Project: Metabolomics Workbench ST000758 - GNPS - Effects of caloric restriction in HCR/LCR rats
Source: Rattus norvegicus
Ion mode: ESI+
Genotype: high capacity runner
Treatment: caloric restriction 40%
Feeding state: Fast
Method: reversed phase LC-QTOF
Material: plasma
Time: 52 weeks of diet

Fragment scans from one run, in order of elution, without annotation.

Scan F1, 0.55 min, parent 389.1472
picco 77.037 int. 14; picco 93.070 int. 39; picco 103.052 int. 16; picco 105.070 int. 292; picco 106.073 int. 213; picco 107.078 int. 39; picco 112.896 int. 12; picco 114.894 int. 17; picco 121.063 int. 42; picco 122.070 int. 32;
picco 130.059 int. 18; picco 136.941 int. 14; picco 147.065 int. 9; picco 162.902 int. 34; picco 307.133 int. 20; picco 354.201 int. 29; picco 371.185 int. 11; picco 389.149 int. 999

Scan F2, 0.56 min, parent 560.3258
picco 104.108 int. 31; picco 184.074 int. 217; picco 524.311 int. 58; picco 542.322 int. 999; picco 560.331 int. 375

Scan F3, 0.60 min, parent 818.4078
picco 119.086 int. 109; picco 135.080 int. 27; picco 281.138 int. 57; picco 387.179 int. 232; picco 404.206 int. 147; picco 415.211 int. 999; picco 432.237 int. 513; picco 818.407 int. 214

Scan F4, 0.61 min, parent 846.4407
picco 119.086 int. 128; picco 135.080 int. 44; picco 281.138 int. 99; picco 295.117 int. 27; picco 397.200 int. 27; picco 415.210 int. 999; picco 432.236 int. 423; picco 846.439 int. 156

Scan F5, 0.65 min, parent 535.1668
picco 437.192 int. 31; picco 453.165 int. 999; picco 535.163 int. 104

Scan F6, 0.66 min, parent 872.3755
picco 415.210 int. 165; picco 432.235 int. 30; picco 437.195 int. 273; picco 441.204 int. 84; picco 453.162 int. 90; picco 454.174 int. 147; picco 455.164 int. 485; picco 456.169 int. 999; picco 457.171 int. 844; picco 458.172 int. 385;
picco 458.232 int. 76; picco 460.376 int. 23

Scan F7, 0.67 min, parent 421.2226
picco 119.047 int. 7; picco 125.047 int. 11; picco 153.073 int. 52; picco 185.107 int. 7; picco 256.998 int. 18; picco 287.146 int. 127; picco 343.150 int. 12; picco 343.185 int. 13; picco 343.211 int. 6; picco 361.191 int. 25;
picco 404.222 int. 10; picco 421.218 int. 999

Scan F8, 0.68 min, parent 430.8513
picco 83.052 int. 57; picco 107.084 int. 77; picco 112.895 int. 40; picco 119.087 int. 367; picco 133.066 int. 999; picco 135.078 int. 82; picco 147.069 int. 30; picco 279.119 int. 222; picco 297.124 int. 179; picco 297.138 int. 354;
picco 297.156 int. 86; picco 395.194 int. 149; picco 413.193 int. 76; picco 413.308 int. 211; picco 414.187 int. 25; picco 414.203 int. 85; picco 415.206 int. 322; picco 415.221 int. 195

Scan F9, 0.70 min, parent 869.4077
picco 453.166 int. 430; picco 454.170 int. 628; picco 455.168 int. 999

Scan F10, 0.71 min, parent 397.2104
picco 91.052 int. 25; picco 111.045 int. 24; picco 119.086 int. 999; picco 133.068 int. 78; picco 135.080 int. 21; picco 145.099 int. 39; picco 149.030 int. 33; picco 171.115 int. 44; picco 199.112 int. 50; picco 229.141 int. 32;
picco 263.131 int. 44; picco 319.174 int. 29

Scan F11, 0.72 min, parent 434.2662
picco 107.086 int. 43; picco 108.089 int. 23; picco 119.086 int. 527; picco 120.090 int. 327; picco 121.093 int. 94; picco 129.055 int. 23; picco 135.080 int. 202; picco 136.084 int. 142; picco 137.087 int. 60; picco 147.066 int. 20;
picco 281.136 int. 32; picco 282.141 int. 69; picco 283.143 int. 100; picco 297.124 int. 20; picco 399.206 int. 26; picco 416.215 int. 42; picco 417.217 int. 999

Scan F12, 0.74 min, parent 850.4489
picco 119.085 int. 160; picco 120.091 int. 126; picco 281.138 int. 70; picco 415.212 int. 360; picco 416.215 int. 850; picco 417.217 int. 999; picco 418.221 int. 898; picco 419.220 int. 335; picco 432.235 int. 161; picco 433.239 int. 409;
picco 434.242 int. 651; picco 435.245 int. 421; picco 436.165 int. 81; picco 436.249 int. 200; picco 437.197 int. 88; picco 438.190 int. 91; picco 453.168 int. 125; picco 850.455 int. 596

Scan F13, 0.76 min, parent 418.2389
picco 107.086 int. 53; picco 119.086 int. 999; picco 120.089 int. 954; picco 121.092 int. 294; picco 122.095 int. 61; picco 133.064 int. 201; picco 135.081 int. 128; picco 136.085 int. 91; picco 137.084 int. 42; picco 237.167 int. 55;
picco 249.112 int. 177; picco 267.122 int. 81; picco 283.144 int. 70; picco 341.186 int. 65; picco 358.182 int. 57; picco 383.318 int. 43; picco 400.193 int. 88; picco 401.171 int. 46

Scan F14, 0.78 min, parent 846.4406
picco 119.086 int. 98; picco 135.081 int. 29; picco 281.139 int. 73; picco 415.211 int. 999; picco 432.238 int. 296; picco 846.440 int. 109

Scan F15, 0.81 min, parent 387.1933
picco 83.051 int. 70; picco 84.054 int. 21; picco 175.016 int. 363; picco 227.047 int. 37; picco 231.076 int. 45; picco 257.055 int. 35; picco 258.060 int. 43; picco 275.068 int. 91; picco 313.119 int. 216; picco 314.123 int. 716;
picco 331.130 int. 962; picco 369.183 int. 32; picco 370.186 int. 867; picco 387.194 int. 999

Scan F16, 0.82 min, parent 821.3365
picco 407.138 int. 134; picco 437.191 int. 50; picco 453.168 int. 999; picco 821.345 int. 114

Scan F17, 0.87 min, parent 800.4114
picco 119.087 int. 100; picco 135.082 int. 22; picco 281.140 int. 64; picco 313.120 int. 123; picco 369.181 int. 592; picco 386.209 int. 281; picco 415.211 int. 999; picco 432.238 int. 308; picco 453.168 int. 94; picco 454.169 int. 104;
picco 800.412 int. 197

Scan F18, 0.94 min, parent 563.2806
picco 59.063 int. 999; picco 147.116 int. 38; picco 365.148 int. 45; picco 399.038 int. 36; picco 441.190 int. 62; picco 459.169 int. 185; picco 459.225 int. 77; picco 466.385 int. 39; picco 503.131 int. 156; picco 503.163 int. 107;
picco 503.249 int. 200; picco 507.192 int. 40; picco 507.216 int. 121; picco 545.357 int. 116

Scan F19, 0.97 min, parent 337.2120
picco 119.083 int. 21; picco 129.061 int. 28; picco 131.088 int. 28; picco 133.067 int. 69; picco 133.108 int. 24; picco 159.115 int. 27; picco 185.097 int. 19; picco 187.115 int. 19; picco 214.160 int. 21; picco 216.957 int. 26;
picco 276.954 int. 35; picco 279.091 int. 35; picco 284.248 int. 24; picco 302.220 int. 204; picco 302.242 int. 25; picco 319.226 int. 25; picco 319.260 int. 32; picco 337.212 int. 999

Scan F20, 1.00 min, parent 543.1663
picco 86.097 int. 44; picco 104.108 int. 166; picco 105.111 int. 32; picco 125.001 int. 65; picco 184.073 int. 999; picco 185.076 int. 197; picco 230.248 int. 30; picco 469.119 int. 41; picco 470.119 int. 137; picco 483.170 int. 39;
picco 487.103 int. 299; picco 525.316 int. 320; picco 526.180 int. 256; picco 541.577 int. 35; picco 543.170 int. 901

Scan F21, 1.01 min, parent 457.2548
picco 59.062 int. 175; picco 88.114 int. 34; picco 89.116 int. 14; picco 119.085 int. 67; picco 121.100 int. 11; picco 131.086 int. 14; picco 133.100 int. 91; picco 135.081 int. 49; picco 159.119 int. 12; picco 161.132 int. 238;
picco 198.989 int. 19; picco 311.112 int. 22; picco 337.205 int. 266; picco 355.216 int. 132; picco 397.214 int. 10; picco 397.227 int. 74; picco 440.347 int. 13; picco 457.248 int. 999

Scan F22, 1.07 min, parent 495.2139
picco 86.098 int. 17; picco 104.108 int. 44; picco 125.000 int. 35; picco 184.073 int. 721; picco 185.075 int. 189; picco 435.172 int. 72; picco 477.320 int. 135; picco 495.214 int. 999

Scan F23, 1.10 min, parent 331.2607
picco 91.055 int. 783; picco 92.059 int. 427; picco 105.069 int. 37; picco 119.086 int. 41; picco 149.023 int. 982; picco 150.026 int. 740; picco 175.147 int. 52; picco 203.179 int. 62; picco 205.088 int. 186; picco 206.089 int. 357;
picco 240.072 int. 41; picco 240.091 int. 42; picco 295.240 int. 68; picco 296.226 int. 66; picco 313.147 int. 56; picco 313.253 int. 88; picco 314.147 int. 999; picco 331.263 int. 841

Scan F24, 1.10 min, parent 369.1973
picco 150.025 int. 262; picco 173.095 int. 999; picco 173.131 int. 338; picco 183.117 int. 445; picco 193.066 int. 437; picco 194.069 int. 719; picco 215.144 int. 263; picco 219.135 int. 381; picco 232.087 int. 218; picco 277.086 int. 214;
picco 278.088 int. 514; picco 278.103 int. 184; picco 296.093 int. 197; picco 313.110 int. 303; picco 327.072 int. 207; picco 334.211 int. 261; picco 351.286 int. 428; picco 352.161 int. 720

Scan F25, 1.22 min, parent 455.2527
picco 59.064 int. 495; picco 104.106 int. 52; picco 104.114 int. 14; picco 105.110 int. 29; picco 119.088 int. 62; picco 395.276 int. 21; picco 455.254 int. 999

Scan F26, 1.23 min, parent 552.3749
picco 104.108 int. 38; picco 184.072 int. 191; picco 240.103 int. 31; picco 274.274 int. 125; picco 476.307 int. 78; picco 479.180 int. 22; picco 493.270 int. 44; picco 494.323 int. 999; picco 502.326 int. 26; picco 535.260 int. 28;
picco 552.368 int. 108

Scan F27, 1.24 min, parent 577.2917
picco 59.063 int. 836; picco 104.106 int. 487; picco 184.081 int. 149; picco 240.098 int. 170; picco 419.194 int. 449; picco 517.253 int. 374; picco 517.314 int. 125; picco 519.319 int. 999; picco 527.328 int. 252; picco 560.381 int. 324

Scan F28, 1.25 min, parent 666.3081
picco 104.107 int. 38; picco 184.072 int. 47; picco 282.042 int. 7; picco 296.058 int. 8; picco 367.191 int. 103; picco 367.214 int. 12; picco 423.222 int. 7; picco 501.172 int. 16; picco 503.184 int. 40; picco 520.332 int. 158;
picco 521.198 int. 11; picco 547.219 int. 8; picco 550.247 int. 39; picco 550.280 int. 34; picco 606.284 int. 295; picco 616.784 int. 12; picco 648.402 int. 12; picco 666.302 int. 999

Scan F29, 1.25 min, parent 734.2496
picco 184.071 int. 39; picco 520.334 int. 26; picco 616.174 int. 999; picco 632.167 int. 39; picco 674.199 int. 165; picco 674.230 int. 176; picco 674.256 int. 30; picco 734.247 int. 150

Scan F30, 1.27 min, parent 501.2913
picco 59.063 int. 293; picco 184.074 int. 14; picco 441.269 int. 42; picco 501.294 int. 999

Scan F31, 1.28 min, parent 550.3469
picco 104.109 int. 28; picco 119.087 int. 83; picco 161.018 int. 18; picco 311.254 int. 28; picco 367.282 int. 41; picco 399.181 int. 36; picco 407.095 int. 14; picco 447.252 int. 23; picco 476.309 int. 12; picco 477.214 int. 64;
picco 491.276 int. 279; picco 499.211 int. 12; picco 533.250 int. 118; picco 533.276 int. 44; picco 533.293 int. 12; picco 533.374 int. 16; picco 542.326 int. 21; picco 550.349 int. 999

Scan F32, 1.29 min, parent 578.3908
picco 184.073 int. 124; picco 502.332 int. 44; picco 520.341 int. 999; picco 578.393 int. 109

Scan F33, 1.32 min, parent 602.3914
picco 104.107 int. 35; picco 184.073 int. 102; picco 526.328 int. 54; picco 542.307 int. 23; picco 544.338 int. 999; picco 602.388 int. 78

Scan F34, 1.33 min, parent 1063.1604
picco 104.107 int. 9; picco 184.073 int. 21; picco 502.326 int. 19; picco 520.339 int. 196; picco 521.337 int. 9; picco 526.321 int. 12; picco 534.360 int. 7; picco 542.317 int. 23; picco 543.324 int. 25; picco 544.336 int. 138;
picco 558.358 int. 7; picco 623.440 int. 8; picco 647.431 int. 8; picco 1039.671 int. 53; picco 1040.687 int. 14; picco 1059.263 int. 9; picco 1061.624 int. 13; picco 1063.156 int. 999

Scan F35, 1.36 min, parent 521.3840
picco 86.098 int. 57; picco 104.108 int. 285; picco 105.111 int. 86; picco 125.000 int. 86; picco 166.063 int. 25; picco 184.074 int. 999; picco 185.077 int. 387; picco 258.110 int. 33; picco 338.277 int. 60; picco 444.258 int. 33;
picco 503.332 int. 670; picco 519.670 int. 81

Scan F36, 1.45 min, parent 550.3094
picco 86.102 int. 44; picco 104.107 int. 160; picco 119.085 int. 46; picco 161.020 int. 85; picco 184.072 int. 44; picco 311.257 int. 43; picco 367.280 int. 102; picco 393.081 int. 73; picco 447.242 int. 81; picco 449.144 int. 191;
picco 473.258 int. 89; picco 483.236 int. 60; picco 491.273 int. 999; picco 509.080 int. 46; picco 533.252 int. 417; picco 533.384 int. 47; picco 542.309 int. 108; picco 550.304 int. 45

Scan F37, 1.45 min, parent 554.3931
picco 184.073 int. 484; picco 478.334 int. 24; picco 496.339 int. 999

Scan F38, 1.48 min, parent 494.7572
picco 104.105 int. 215; picco 125.000 int. 137; picco 166.070 int. 118; picco 184.073 int. 999; picco 311.264 int. 81; picco 453.161 int. 65; picco 476.308 int. 608

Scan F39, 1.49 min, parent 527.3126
picco 104.107 int. 59; picco 184.073 int. 50; picco 219.175 int. 16; picco 240.101 int. 31; picco 286.947 int. 15; picco 313.276 int. 35; picco 319.195 int. 18; picco 359.183 int. 17; picco 439.193 int. 14; picco 455.184 int. 21;
picco 467.283 int. 21; picco 468.277 int. 122; picco 478.332 int. 19; picco 497.779 int. 25; picco 502.314 int. 16; picco 502.332 int. 28; picco 510.309 int. 28; picco 527.314 int. 999

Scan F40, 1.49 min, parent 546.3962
picco 86.097 int. 34; picco 104.108 int. 151; picco 125.000 int. 46; picco 184.073 int. 999; picco 528.342 int. 313; picco 529.372 int. 82; picco 544.605 int. 34

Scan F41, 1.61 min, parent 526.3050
picco 60.082 int. 10; picco 104.107 int. 76; picco 104.112 int. 14; picco 133.082 int. 132; picco 184.079 int. 55; picco 185.075 int. 73; picco 186.078 int. 55; picco 203.008 int. 77; picco 239.153 int. 21; picco 327.199 int. 231;
picco 341.316 int. 25; picco 459.234 int. 87; picco 459.247 int. 29; picco 468.338 int. 117; picco 508.373 int. 152; picco 509.385 int. 289; picco 518.322 int. 230; picco 526.306 int. 999

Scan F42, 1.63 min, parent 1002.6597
picco 104.109 int. 8; picco 478.328 int. 7; picco 496.337 int. 58; picco 510.351 int. 14; picco 518.320 int. 27; picco 599.433 int. 7; picco 754.982 int. 9; picco 910.518 int. 6; picco 991.667 int. 155; picco 992.642 int. 7;
picco 999.452 int. 9; picco 1002.653 int. 999

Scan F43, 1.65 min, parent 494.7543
picco 86.099 int. 168; picco 104.108 int. 478; picco 124.997 int. 101; picco 166.062 int. 233; picco 184.064 int. 184; picco 184.074 int. 999; picco 229.003 int. 308; picco 435.165 int. 189; picco 464.278 int. 292; picco 478.330 int. 297

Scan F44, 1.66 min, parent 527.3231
picco 59.081 int. 44; picco 86.094 int. 40; picco 104.106 int. 159; picco 184.074 int. 444; picco 222.092 int. 79; picco 258.115 int. 34; picco 299.112 int. 95; picco 312.116 int. 218; picco 327.197 int. 51; picco 412.222 int. 29;
picco 438.261 int. 74; picco 492.306 int. 124; picco 492.322 int. 31; picco 494.337 int. 32; picco 495.324 int. 126; picco 510.318 int. 953; picco 510.411 int. 48; picco 527.318 int. 999

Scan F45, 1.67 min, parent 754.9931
picco 104.107 int. 73; picco 184.072 int. 70; picco 386.063 int. 20; picco 459.248 int. 184; picco 478.329 int. 98; picco 496.338 int. 702; picco 497.351 int. 20; picco 518.321 int. 780; picco 752.574 int. 21; picco 754.992 int. 999

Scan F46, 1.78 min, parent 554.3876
picco 104.108 int. 35; picco 184.072 int. 107; picco 478.328 int. 53; picco 496.339 int. 999; picco 554.383 int. 131

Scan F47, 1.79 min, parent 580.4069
picco 104.108 int. 20; picco 184.073 int. 130; picco 504.346 int. 65; picco 522.355 int. 999; picco 580.408 int. 134

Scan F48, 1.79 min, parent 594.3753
picco 104.110 int. 16; picco 146.983 int. 8; picco 184.073 int. 250; picco 419.188 int. 26; picco 431.194 int. 22; picco 449.199 int. 10; picco 475.214 int. 15; picco 478.252 int. 22; picco 478.272 int. 20; picco 496.326 int. 23;
picco 504.344 int. 20; picco 522.351 int. 15; picco 534.291 int. 31; picco 534.333 int. 8; picco 534.369 int. 11; picco 535.279 int. 167; picco 592.483 int. 6; picco 594.368 int. 999

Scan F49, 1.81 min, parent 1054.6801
picco 184.076 int. 6; picco 497.349 int. 6; picco 504.342 int. 12; picco 522.355 int. 216; picco 523.365 int. 8; picco 532.329 int. 14; picco 533.341 int. 8; picco 544.339 int. 17; picco 545.331 int. 5; picco 794.012 int. 6;
picco 794.030 int. 8; picco 962.577 int. 8; picco 1043.665 int. 14; picco 1043.706 int. 64; picco 1043.753 int. 8; picco 1051.290 int. 7; picco 1054.687 int. 999

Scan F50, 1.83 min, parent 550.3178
picco 119.086 int. 347; picco 133.065 int. 82; picco 135.083 int. 33; picco 184.074 int. 199; picco 185.076 int. 50; picco 186.077 int. 36; picco 237.163 int. 180; picco 279.118 int. 40; picco 297.131 int. 43; picco 309.132 int. 75;
picco 413.200 int. 95; picco 438.192 int. 37; picco 491.236 int. 65; picco 494.334 int. 53; picco 531.579 int. 34; picco 532.366 int. 48; picco 533.287 int. 811; picco 550.316 int. 999

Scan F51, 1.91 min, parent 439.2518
picco 319.194 int. 999; picco 337.204 int. 240; picco 379.216 int. 200; picco 439.250 int. 91

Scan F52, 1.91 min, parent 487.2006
picco 149.095 int. 14; picco 157.068 int. 15; picco 219.054 int. 129; picco 340.299 int. 9; picco 343.187 int. 17; picco 353.125 int. 94; picco 367.132 int. 9; picco 370.227 int. 18; picco 383.257 int. 20; picco 384.258 int. 9;
picco 428.287 int. 146; picco 451.291 int. 20; picco 487.200 int. 999

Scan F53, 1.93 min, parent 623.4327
picco 184.074 int. 249; picco 185.075 int. 83; picco 343.196 int. 999; picco 361.217 int. 87; picco 445.263 int. 23; picco 510.352 int. 33; picco 522.351 int. 133; picco 522.374 int. 25

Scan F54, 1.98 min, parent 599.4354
picco 163.111 int. 32; picco 184.072 int. 45; picco 219.174 int. 92; picco 319.194 int. 999; picco 337.204 int. 269; picco 364.187 int. 55; picco 435.170 int. 44; picco 458.753 int. 32; picco 459.258 int. 42; picco 470.230 int. 80;
picco 479.167 int. 37; picco 492.345 int. 31; picco 510.361 int. 44; picco 511.351 int. 60; picco 512.359 int. 134; picco 526.286 int. 143; picco 529.335 int. 74; picco 599.429 int. 701

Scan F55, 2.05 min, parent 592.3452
picco 104.108 int. 105; picco 184.074 int. 23; picco 429.226 int. 20; picco 473.260 int. 65; picco 476.299 int. 49; picco 489.243 int. 19; picco 494.307 int. 17; picco 495.076 int. 77; picco 495.375 int. 19; picco 512.407 int. 15;
picco 532.336 int. 151; picco 533.258 int. 27; picco 540.326 int. 22; picco 550.332 int. 17; picco 557.487 int. 25; picco 575.329 int. 16; picco 575.399 int. 23; picco 592.347 int. 999

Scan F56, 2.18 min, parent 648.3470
picco 104.107 int. 21; picco 118.044 int. 101; picco 118.087 int. 999; picco 118.115 int. 34; picco 118.127 int. 50; picco 184.074 int. 430; picco 184.098 int. 70; picco 383.330 int. 40; picco 434.169 int. 21; picco 490.114 int. 46;
picco 531.272 int. 214; picco 532.143 int. 71; picco 588.180 int. 100; picco 588.214 int. 50; picco 648.354 int. 624

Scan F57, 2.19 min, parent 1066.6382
picco 104.107 int. 23; picco 184.072 int. 31; picco 518.354 int. 54; picco 536.368 int. 999; picco 543.349 int. 23; picco 547.347 int. 41; picco 577.326 int. 32; picco 578.328 int. 40; picco 805.022 int. 43; picco 1063.313 int. 29;
picco 1066.651 int. 222

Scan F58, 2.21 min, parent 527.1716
picco 133.086 int. 17; picco 184.073 int. 280; picco 185.076 int. 178; picco 186.079 int. 182; picco 187.081 int. 27; picco 223.052 int. 22; picco 224.058 int. 11; picco 327.205 int. 26; picco 328.200 int. 14; picco 336.178 int. 22;
picco 398.068 int. 14; picco 453.122 int. 32; picco 454.130 int. 61; picco 471.107 int. 97; picco 509.371 int. 49; picco 510.190 int. 427; picco 510.403 int. 17; picco 527.171 int. 999

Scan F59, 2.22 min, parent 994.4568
picco 321.029 int. 37; picco 377.090 int. 223; picco 433.153 int. 503; picco 464.317 int. 23; picco 489.217 int. 999; picco 506.241 int. 366; picco 545.282 int. 26; picco 865.282 int. 68; picco 865.304 int. 124; picco 921.345 int. 57;
picco 921.378 int. 41; picco 977.418 int. 157; picco 994.454 int. 405

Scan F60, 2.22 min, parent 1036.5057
picco 119.086 int. 32; picco 397.201 int. 66; picco 411.181 int. 35; picco 531.275 int. 999; picco 548.300 int. 451; picco 1036.509 int. 317

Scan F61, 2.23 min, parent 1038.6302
picco 119.087 int. 65; picco 397.198 int. 84; picco 411.178 int. 41; picco 412.180 int. 80; picco 508.374 int. 819; picco 524.374 int. 85; picco 525.365 int. 44; picco 530.383 int. 45; picco 531.275 int. 570; picco 532.279 int. 999;
picco 533.284 int. 872; picco 533.324 int. 39; picco 548.293 int. 144; picco 548.315 int. 90; picco 549.302 int. 408; picco 550.309 int. 468; picco 805.517 int. 43; picco 1038.629 int. 205

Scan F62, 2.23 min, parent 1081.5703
picco 184.070 int. 35; picco 264.133 int. 32; picco 308.128 int. 49; picco 397.203 int. 77; picco 413.190 int. 35; picco 524.370 int. 176; picco 531.278 int. 392; picco 532.281 int. 735; picco 533.279 int. 663; picco 534.286 int. 245;
picco 547.369 int. 46; picco 548.305 int. 157; picco 549.303 int. 306; picco 550.312 int. 288; picco 551.299 int. 143; picco 825.460 int. 56; picco 825.563 int. 112; picco 1081.577 int. 999

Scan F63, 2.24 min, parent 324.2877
picco 191.176 int. 203; picco 235.217 int. 225; picco 289.209 int. 999; picco 306.275 int. 257; picco 307.176 int. 515; picco 307.258 int. 515; picco 307.274 int. 257

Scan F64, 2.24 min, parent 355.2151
picco 295.195 int. 999; picco 313.205 int. 401; picco 331.215 int. 31; picco 355.218 int. 130

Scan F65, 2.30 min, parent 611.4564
picco 184.074 int. 203; picco 295.194 int. 639; picco 313.205 int. 372; picco 355.216 int. 78; picco 356.068 int. 27; picco 506.363 int. 54; picco 524.370 int. 999; picco 551.434 int. 750; picco 569.441 int. 105; picco 576.464 int. 35;
picco 594.485 int. 27; picco 611.461 int. 190

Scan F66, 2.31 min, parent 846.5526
picco 104.110 int. 10; picco 184.073 int. 119; picco 524.369 int. 13; picco 546.345 int. 46; picco 547.352 int. 34; picco 650.416 int. 8; picco 784.540 int. 19; picco 784.564 int. 51; picco 792.513 int. 117; picco 810.525 int. 86;
picco 815.477 int. 9; picco 816.523 int. 32; picco 828.542 int. 359; picco 829.321 int. 26; picco 843.845 int. 12; picco 846.541 int. 999

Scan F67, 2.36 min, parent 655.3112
picco 159.021 int. 13; picco 215.082 int. 13; picco 285.125 int. 83; picco 329.114 int. 13; picco 347.123 int. 33; picco 371.198 int. 96; picco 375.072 int. 20; picco 385.179 int. 104; picco 393.084 int. 34; picco 401.128 int. 24;
picco 403.188 int. 62; picco 431.139 int. 112; picco 449.148 int. 97; picco 524.372 int. 74; picco 581.237 int. 57; picco 599.248 int. 22; picco 637.304 int. 503; picco 655.314 int. 999

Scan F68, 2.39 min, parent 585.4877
picco 89.060 int. 180; picco 90.064 int. 36; picco 133.086 int. 349; picco 134.088 int. 82; picco 177.112 int. 195; picco 178.116 int. 70; picco 221.139 int. 40; picco 222.142 int. 31; picco 283.177 int. 35; picco 327.201 int. 32;
picco 328.204 int. 33; picco 371.227 int. 920; picco 372.231 int. 999; picco 526.378 int. 32; picco 527.383 int. 117; picco 554.330 int. 33; picco 555.335 int. 43; picco 568.451 int. 259

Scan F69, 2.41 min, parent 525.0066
picco 86.098 int. 63; picco 104.109 int. 252; picco 105.111 int. 35; picco 125.000 int. 98; picco 166.063 int. 30; picco 184.074 int. 999; picco 185.077 int. 167; picco 258.111 int. 32; picco 341.305 int. 57; picco 342.309 int. 40;
picco 506.362 int. 246; picco 507.365 int. 291

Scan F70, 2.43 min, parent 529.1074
picco 104.108 int. 241; picco 105.109 int. 90; picco 184.075 int. 321; picco 185.080 int. 250; picco 186.078 int. 327; picco 187.081 int. 174; picco 188.086 int. 169; picco 341.307 int. 137; picco 343.313 int. 150; picco 426.272 int. 109;
picco 470.304 int. 999; picco 470.323 int. 237; picco 473.323 int. 92; picco 508.356 int. 95; picco 510.362 int. 80; picco 511.375 int. 231; picco 525.364 int. 404; picco 527.375 int. 243

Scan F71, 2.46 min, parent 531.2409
picco 104.108 int. 102; picco 105.111 int. 30; picco 119.085 int. 399; picco 133.064 int. 95; picco 161.016 int. 32; picco 263.129 int. 76; picco 307.112 int. 23; picco 341.309 int. 24; picco 342.303 int. 46; picco 342.315 int. 28;
picco 348.318 int. 48; picco 397.204 int. 61; picco 411.182 int. 67; picco 427.287 int. 33; picco 428.281 int. 105; picco 454.291 int. 29; picco 471.306 int. 213; picco 472.309 int. 999

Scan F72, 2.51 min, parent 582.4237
picco 104.107 int. 23; picco 184.073 int. 106; picco 506.361 int. 64; picco 524.371 int. 999; picco 582.425 int. 110

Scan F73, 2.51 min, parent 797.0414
picco 104.107 int. 69; picco 184.071 int. 49; picco 386.058 int. 13; picco 386.067 int. 14; picco 487.281 int. 83; picco 506.357 int. 81; picco 524.372 int. 599; picco 546.351 int. 557; picco 550.378 int. 28; picco 785.436 int. 33;
picco 797.038 int. 999

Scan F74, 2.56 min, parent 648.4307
picco 86.097 int. 6; picco 104.107 int. 10; picco 119.087 int. 6; picco 124.999 int. 6; picco 184.073 int. 180; picco 219.172 int. 20; picco 219.186 int. 7; picco 449.153 int. 10; picco 473.232 int. 19; picco 485.229 int. 22;
picco 503.241 int. 10; picco 532.305 int. 22; picco 585.274 int. 8; picco 588.329 int. 79; picco 588.370 int. 11; picco 646.350 int. 9; picco 648.423 int. 999
